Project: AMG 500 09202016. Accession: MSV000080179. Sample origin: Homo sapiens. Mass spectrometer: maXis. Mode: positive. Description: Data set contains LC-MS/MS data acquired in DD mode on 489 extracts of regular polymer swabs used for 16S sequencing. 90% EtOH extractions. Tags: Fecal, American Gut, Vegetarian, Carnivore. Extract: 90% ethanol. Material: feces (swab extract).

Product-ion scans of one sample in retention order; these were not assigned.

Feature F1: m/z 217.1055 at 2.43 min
122.0584;6%
152.0009;7%
154.0496;8%
160.0432;5%
163.1099;7%
164.0459;7%
165.9796;7%
179.0212;5%
192.0897;9%
192.9688;9%
217.1051;100%

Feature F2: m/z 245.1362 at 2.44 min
93.0699;12%
122.0321;19%
176.8647;4%
193.1019;11%
200.9246;9%
209.8496;23%
218.0011;8%
218.9261;10%
220.0931;15%
245.1352;100%

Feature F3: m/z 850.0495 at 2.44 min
175.9900;5%
248.9149;4%
299.9244;5%
675.9802;8%
807.9979;100%
809.0063;11%
850.0397;15%

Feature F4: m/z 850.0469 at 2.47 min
155.9851;5%
183.0038;4%
212.9191;6%
243.9446;5%
245.9375;20%
250.9128;4%
337.9427;5%
342.9199;4%
655.9807;9%
675.9781;15%
693.9934;4%
807.9317;8%
808.0002;100%
809.0019;20%
850.0511;12%

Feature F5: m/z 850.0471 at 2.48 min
153.0042;5%
185.9484;12%
227.9311;6%
233.9757;5%
234.9668;6%
243.9467;7%
245.9410;10%
246.9216;5%
320.9169;6%
421.9524;5%
469.9655;5%
471.9572;6%
482.9969;6%
563.9661;5%
655.9666;6%
675.9801;13%
693.9780;6%
695.9810;7%
711.5156;7%
808.0015;100%
808.9973;21%
850.0435;12%

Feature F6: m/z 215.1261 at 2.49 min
131.9298;6%
170.0548;9%
173.0788;6%
179.1475;9%
182.1468;3%
187.1041;5%
215.1231;100%

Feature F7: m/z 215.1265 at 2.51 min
79.0546;7%
85.1013;14%
97.0997;11%
98.1060;12%
125.0037;10%
215.1260;100%

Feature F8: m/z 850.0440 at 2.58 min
185.9496;5%
207.9263;5%
243.9438;7%
245.9435;11%
246.9209;7%
247.9332;6%
359.0153;4%
431.9483;8%
563.9663;4%
675.9796;11%
807.9977;100%
809.0051;11%
810.0167;8%
850.0483;19%

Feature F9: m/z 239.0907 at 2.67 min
80.9479;3%
133.0932;12%
168.9259;5%
179.0711;6%
199.0038;5%
201.0788;7%
204.1114;7%
206.0589;5%
213.9544;4%
217.1378;7%
221.1557;5%
232.9319;5%
237.2294;4%
239.0882;100%

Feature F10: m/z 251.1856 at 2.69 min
115.9562;10%
117.0929;100%
118.0952;40%
133.9676;31%
151.9158;23%
151.9794;14%
153.1339;19%
156.9254;18%
175.1349;23%
193.1517;18%
225.0466;8%
238.9666;12%
245.8940;15%
249.0244;12%
251.1827;61%

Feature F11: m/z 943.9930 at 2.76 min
129.0690;11%
157.0810;13%
158.1072;11%
222.8244;10%
245.0761;8%
270.9567;10%
302.8717;9%
315.1827;8%
336.8134;10%
400.1666;9%
427.9341;10%
436.7171;9%
491.3057;8%
536.0140;11%
693.9872;8%
748.8376;10%
749.7765;11%
806.2568;16%
829.8248;14%
906.7853;10%
929.0363;9%
943.9914;100%

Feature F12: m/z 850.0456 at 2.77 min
245.9427;5%
247.9320;11%
339.9307;4%
451.9546;4%
563.9754;6%
675.9882;23%
676.9733;5%
695.9835;5%
807.9111;5%
808.0005;100%
809.0175;11%
850.0544;12%

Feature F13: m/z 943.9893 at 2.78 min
138.0542;9%
158.9701;7%
233.0763;8%
248.9127;7%
396.9182;8%
401.8416;8%
406.9836;8%
410.2577;9%
457.2009;8%
503.1125;8%
550.7605;8%
559.4579;9%
641.7018;13%
648.8184;12%
682.8806;8%
744.1747;8%
756.9380;9%
759.7543;10%
772.8371;8%
805.9479;8%
841.1248;9%
943.9930;100%

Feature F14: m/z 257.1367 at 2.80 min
85.1021;6%
89.0615;10%
95.0813;5%
123.0819;3%
137.0975;2%
157.0871;8%
159.0779;4%
184.0261;4%
191.9684;4%
196.0407;4%
227.8880;5%
239.1580;5%
240.0172;5%
240.1062;3%
250.9426;4%
255.0454;6%
257.1382;100%

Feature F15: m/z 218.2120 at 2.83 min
115.9574;4%
123.0771;8%
125.0379;2%
144.9823;5%
176.9348;8%
200.1032;5%
200.9831;5%
201.1138;7%
218.2132;100%

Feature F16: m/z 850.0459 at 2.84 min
147.0773;6%
153.9895;5%
161.0338;6%
167.0518;5%
182.9673;5%
183.9493;7%
243.9435;7%
245.9351;16%
265.9514;5%
319.9270;8%
320.9063;5%
340.9216;12%
344.9431;8%
451.9554;10%
472.9542;5%
675.9762;15%
676.9619;7%
807.9960;100%
808.9592;7%
809.0063;12%
810.0092;5%
850.0383;11%

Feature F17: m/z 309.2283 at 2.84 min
99.0820;7%
117.0912;100%
118.0987;6%
135.1074;7%
137.1087;5%
175.1361;14%
223.1073;4%
235.0146;5%
249.1147;5%
251.1826;5%
309.2273;15%

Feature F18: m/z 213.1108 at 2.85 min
107.0697;12%
109.1029;16%
110.9762;15%
127.1118;13%
133.1014;11%
153.0996;15%
162.0066;13%
213.1097;100%

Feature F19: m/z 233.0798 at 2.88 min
83.0343;14%
95.0149;4%
173.9943;10%
177.0168;11%
177.0972;18%
233.0792;100%

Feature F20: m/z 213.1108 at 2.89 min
93.0692;11%
108.0848;6%
113.0270;7%
154.0132;6%
170.9590;15%
186.0092;6%
191.0032;8%
193.9795;7%
197.1283;5%
213.1108;100%

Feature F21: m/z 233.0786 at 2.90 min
118.9999;9%
129.0225;6%
173.9991;6%
180.9605;6%
191.9418;4%
205.0335;12%
227.9592;7%
233.0796;100%

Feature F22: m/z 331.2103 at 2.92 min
84.9577;4%
93.0712;2%
95.0504;4%
159.0372;4%
170.1140;3%
205.0460;4%
221.2198;2%
222.1039;3%
227.2001;3%
233.1114;4%
241.0898;3%
277.1111;9%
284.9182;2%
292.0859;3%
296.2643;3%
302.1344;2%
329.1931;23%
331.2115;100%

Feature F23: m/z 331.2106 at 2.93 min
98.9828;4%
112.0904;4%
114.0908;4%
133.9830;4%
135.0860;4%
149.1357;6%
164.1033;3%
167.1389;4%
209.1982;5%
210.1855;4%
211.9343;4%
214.0769;4%
223.1429;5%
255.2165;4%
264.0683;4%
268.1066;5%
307.1514;5%
329.1558;4%
329.1935;26%
329.2359;5%
329.3911;4%
331.2096;100%

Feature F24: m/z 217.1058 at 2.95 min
80.9468;10%
106.0647;9%
125.0834;9%
132.0790;7%
134.9432;10%
162.0028;8%
166.9424;6%
173.1351;7%
176.0508;11%
194.9796;7%
211.0717;12%
214.0094;8%
217.1060;100%

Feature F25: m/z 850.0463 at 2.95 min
105.9913;4%
175.9841;5%
210.9229;5%
212.9172;6%
234.9690;6%
245.9378;17%
319.9345;5%
348.9954;4%
451.9598;8%
523.9756;5%
563.9688;4%
675.9851;12%
692.4017;4%
807.9104;5%
807.9977;100%
808.9929;7%
809.0292;8%
850.0514;9%

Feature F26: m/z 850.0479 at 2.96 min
212.9158;5%
245.9379;9%
247.9372;10%
249.9041;4%
319.9342;12%
543.9767;11%
553.0242;5%
563.9706;6%
583.9706;5%
675.9844;22%
693.9962;5%
808.0000;100%
809.0067;25%
810.0168;5%
850.0488;19%

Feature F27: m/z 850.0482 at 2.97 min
245.9356;8%
250.9116;5%
299.9331;7%
359.9447;6%
543.9502;6%
563.9231;5%
563.9661;6%
675.9894;6%
807.9993;100%
809.0008;28%
810.0143;5%
850.0443;11%

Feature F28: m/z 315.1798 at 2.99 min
83.0892;8%
91.0556;7%
137.9302;14%
196.9364;9%
227.0400;6%
236.1641;4%
267.1409;7%
279.1616;9%
279.1884;5%
282.0177;7%
292.9915;8%
303.1802;12%
313.2406;4%
315.1785;100%

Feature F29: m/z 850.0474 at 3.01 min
164.9579;6%
202.1147;4%
234.9721;4%
245.9371;15%
246.9248;10%
297.9305;8%
299.9268;5%
359.9529;5%
451.9581;5%
632.9392;5%
675.9748;5%
694.0016;6%
695.9880;4%
808.0007;100%
808.9940;14%
847.4991;6%
850.0411;15%

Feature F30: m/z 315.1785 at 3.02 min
116.0012;10%
128.9832;3%
135.1186;5%
193.1060;6%
209.0597;12%
225.0080;6%
234.9172;5%
258.1774;5%
281.1376;6%
310.8936;5%
312.9517;10%
315.1790;100%

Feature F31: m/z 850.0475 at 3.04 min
182.9754;4%
193.9990;4%
198.1263;4%
243.9435;8%
245.9400;15%
564.9698;4%
675.9899;13%
807.9947;100%
808.9944;11%
850.0585;14%

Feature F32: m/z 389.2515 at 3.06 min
82.9429;1%
86.0989;1%
101.0593;1%
132.0010;1%
133.0805;1%
147.0677;1%
149.0240;1%
149.1381;1%
165.1023;1%
213.1117;1%
265.2552;1%
275.0613;1%
291.1487;1%
293.0860;1%
326.1030;1%
328.9463;1%
330.9767;1%
351.9367;1%
361.9980;1%
370.3495;1%
387.2365;17%
389.2519;100%

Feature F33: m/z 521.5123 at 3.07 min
89.0589;24%
102.0702;15%
133.0876;28%
158.9644;15%
210.1218;16%
227.0236;13%
248.9165;14%
250.9162;13%
258.1045;13%
395.4871;29%
395.9802;18%
397.8824;14%
405.1980;15%
408.9768;12%
442.4837;22%
451.4882;39%
451.9945;35%
464.5218;15%
498.5033;46%
499.0049;16%
507.5000;100%
507.9999;21%

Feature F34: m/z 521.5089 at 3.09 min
118.9175;15%
137.0970;16%
154.9991;15%
159.0854;18%
177.1112;22%
252.1192;14%
265.9632;18%
319.1504;15%
380.6612;17%
442.4892;36%
443.0042;14%
451.4907;54%
452.3086;13%
454.9272;14%
466.2669;16%
479.5155;14%
489.7037;16%
489.9851;16%
498.4944;100%
499.9816;21%
507.4940;34%
512.5178;19%

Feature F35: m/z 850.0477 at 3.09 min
175.9863;6%
185.9511;9%
216.9552;4%
236.9572;5%
243.9430;7%
245.9331;8%
246.9210;8%
248.9137;5%
256.9621;4%
265.9406;5%
266.9304;5%
319.9373;5%
359.9469;4%
410.8725;4%
675.9814;16%
694.0020;5%
807.9194;6%
807.9968;100%
809.0133;16%
846.0251;5%
850.0421;13%

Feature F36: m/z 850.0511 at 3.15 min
185.9498;7%
227.9255;5%
244.9284;5%
245.9380;9%
246.9194;6%
247.9344;7%
248.9196;13%
256.9664;5%
266.9294;5%
400.8292;5%
412.9846;5%
471.9617;5%
557.8687;5%
563.9711;7%
564.9591;6%
583.9777;7%
655.9688;5%
675.9768;10%
695.9905;5%
808.0081;100%
808.9577;5%
809.0082;30%

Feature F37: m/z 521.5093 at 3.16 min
93.0161;21%
136.0057;19%
149.0414;20%
151.0072;21%
155.9838;19%
164.9582;21%
209.0940;18%
232.9298;20%
245.9488;22%
311.1772;20%
317.0655;24%
330.8844;19%
417.4451;21%
442.4798;28%
442.7136;19%
451.4895;49%
498.4948;100%
499.2345;19%
507.4901;42%
508.0042;54%
508.4528;24%
516.5037;18%

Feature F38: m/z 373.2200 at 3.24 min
94.0711;12%
101.0597;8%
111.1208;15%
129.0557;35%
144.0965;11%
164.1410;7%
169.0339;10%
177.0148;11%
201.0475;11%
240.9974;11%
252.9269;15%
277.0940;7%
279.3057;5%
282.8340;10%
286.0117;9%
302.8093;9%
306.8575;10%
308.1057;11%
308.9020;12%
329.8509;8%
331.1451;12%
373.2207;100%

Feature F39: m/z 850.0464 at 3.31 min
212.9143;7%
243.9412;5%
245.9366;8%
247.9326;4%
254.9777;7%
299.9284;7%
319.9331;4%
320.9321;5%
451.9531;6%
543.9604;8%
675.9868;12%
676.0604;4%
808.0007;100%
808.1342;6%
809.0086;20%
850.0457;9%

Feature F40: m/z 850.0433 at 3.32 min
173.9606;4%
234.9662;4%
245.9319;8%
247.9283;5%
248.9193;4%
471.9844;5%
655.9741;4%
656.0175;4%
675.9869;15%
807.9982;100%
809.0049;12%

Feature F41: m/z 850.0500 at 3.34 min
245.9387;6%
246.9217;6%
248.9188;5%
254.9720;5%
675.9865;7%
694.0009;5%
695.9985;4%
808.0032;100%
808.9991;21%
850.0424;17%

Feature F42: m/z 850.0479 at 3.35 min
175.9901;5%
212.9174;7%
228.9106;5%
245.9350;16%
248.9132;4%
451.9411;6%
523.9594;5%
563.9681;5%
675.9752;10%
808.0032;100%
809.0200;13%
850.0472;17%

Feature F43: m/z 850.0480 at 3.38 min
246.9169;8%
299.9275;5%
675.9816;11%
808.0023;100%
809.0048;15%
850.0490;11%

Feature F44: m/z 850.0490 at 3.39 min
245.9384;5%
246.9199;5%
675.9755;6%
808.0021;100%
809.0079;13%
809.9918;5%
850.0544;14%

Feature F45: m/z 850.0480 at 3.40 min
185.9551;4%
212.9093;4%
243.9437;6%
245.9398;5%
246.9162;8%
299.9320;5%
531.8774;5%
563.9636;5%
655.9674;5%
675.9802;11%
695.9929;5%
808.0002;100%
809.0086;16%
850.0448;19%

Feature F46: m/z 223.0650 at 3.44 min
86.0600;15%
107.0456;22%
113.9623;20%
129.0728;23%
131.9719;17%
137.1383;17%
145.0232;19%
145.0682;17%
149.0248;12%
158.9781;23%
163.0470;13%
175.0418;23%
176.9794;20%
181.0422;25%
190.9954;15%
198.9536;15%
209.0235;16%
210.0120;25%
223.0646;100%

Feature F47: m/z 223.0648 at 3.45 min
102.9500;15%
110.0719;24%
117.9948;23%
119.0838;32%
119.9442;32%
131.9982;20%
159.9737;36%
163.0387;26%
169.0286;16%
176.9790;21%
188.1264;31%
190.0585;25%
192.0017;32%
194.0844;26%
198.9713;22%
201.9908;27%
207.0294;23%
207.2097;15%
209.0105;15%
212.0673;23%
223.0609;100%

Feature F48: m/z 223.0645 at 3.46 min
91.0543;48%
119.0844;33%
121.0312;47%
154.9588;41%
162.0733;33%
164.9305;45%
169.0425;15%
172.0151;75%
181.0811;36%
181.9414;14%
193.0955;50%
195.0035;72%
195.1755;41%
197.9768;20%
198.9900;27%
199.0995;12%
201.9965;22%
209.0098;100%
210.0103;41%
218.9579;50%

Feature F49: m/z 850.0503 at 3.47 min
155.9810;5%
175.9929;5%
185.9530;4%
245.9404;5%
247.9356;9%
291.9501;4%
319.9338;6%
359.9446;7%
431.9483;4%
451.9461;5%
544.9443;5%
563.9791;5%
675.9967;10%
808.0009;100%
809.0032;10%
850.0497;14%

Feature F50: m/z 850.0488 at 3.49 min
167.9392;4%
175.9899;4%
212.9151;5%
230.9260;5%
245.9395;13%
246.9216;5%
247.9307;4%
359.9521;6%
451.9574;8%
543.9621;4%
563.9757;6%
655.9567;5%
675.9875;7%
693.9808;5%
807.9997;100%
809.0035;24%
850.0497;13%

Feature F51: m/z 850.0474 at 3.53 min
175.9866;7%
212.9141;4%
245.9372;6%
675.9802;14%
807.9979;100%
809.0023;22%
850.0532;17%

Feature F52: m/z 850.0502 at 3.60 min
149.9478;4%
228.9105;4%
245.9400;10%
246.9174;7%
523.9484;5%
563.9636;7%
583.9609;6%
675.9808;5%
694.0001;5%
807.9984;100%
809.0052;16%
850.0504;11%

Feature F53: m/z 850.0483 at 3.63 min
243.9353;5%
246.9237;5%
248.9148;4%
563.9644;5%
655.9919;6%
671.7304;4%
675.9825;12%
801.0552;4%
807.9072;5%
808.0059;100%
808.9055;5%
809.0008;19%
850.0447;11%

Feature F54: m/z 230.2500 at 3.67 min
81.0683;11%
85.1000;11%
151.1437;7%
170.9968;8%
191.9614;10%
193.1576;9%
194.1686;8%
212.2339;8%
213.1694;7%
230.2505;100%

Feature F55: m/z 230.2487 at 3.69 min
109.1016;8%
112.9643;7%
136.9308;10%
151.9918;12%
166.0055;10%
183.0244;12%
184.1666;10%
186.1216;4%
188.9275;5%
188.9606;9%
189.0410;12%
213.1198;12%
230.2493;100%

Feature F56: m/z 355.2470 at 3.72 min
132.8868;8%
173.0832;6%
189.0516;6%
194.9740;8%
198.0477;6%
213.0039;10%
214.9094;5%
218.0752;6%
235.2321;5%
241.9841;6%
276.0647;7%
283.1805;6%
287.0085;5%
293.1740;5%
298.9694;7%
306.8844;7%
337.0474;3%
339.2744;6%
348.9022;3%
349.0626;5%
355.2486;100%

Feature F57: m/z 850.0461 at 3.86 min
175.9926;7%
245.9343;7%
317.9384;6%
531.9661;4%
543.9701;7%
675.9738;15%
807.9986;100%
809.0049;28%
850.0464;14%

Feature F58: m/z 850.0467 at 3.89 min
182.9689;5%
246.9284;4%
543.9705;6%
655.9872;5%
807.9984;100%
808.9910;12%
850.0479;15%

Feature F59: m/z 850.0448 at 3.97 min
164.9583;8%
185.9530;4%
227.9383;5%
235.9695;5%
243.9373;5%
245.9380;10%
248.9196;7%
451.9531;4%
552.0068;6%
563.9641;6%
675.9741;12%
694.0037;4%
808.0016;100%
809.0128;25%
850.0569;7%

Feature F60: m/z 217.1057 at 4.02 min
85.0305;8%
117.0080;8%
123.0277;6%
128.0595;6%
145.9662;8%
157.1820;9%
172.1185;6%
203.8846;5%
203.9393;11%
204.1003;9%
217.1054;100%

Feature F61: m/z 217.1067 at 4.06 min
139.1072;16%
190.0512;16%
204.0711;13%
217.1080;100%

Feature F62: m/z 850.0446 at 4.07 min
175.9875;4%
245.9374;9%
246.9189;6%
319.9334;10%
411.9409;7%
675.9745;8%
693.9822;5%
698.0276;4%
808.0041;100%
809.0040;18%

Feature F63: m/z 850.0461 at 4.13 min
175.9871;8%
181.0051;5%
185.9524;5%
212.0137;5%
245.9376;10%
246.9245;9%
247.9279;9%
292.9377;4%
359.9831;5%
360.9302;4%
431.9535;6%
451.9571;8%
583.9678;5%
655.9862;4%
675.9830;11%
808.0008;100%
809.0054;18%
809.9993;7%
850.0500;13%
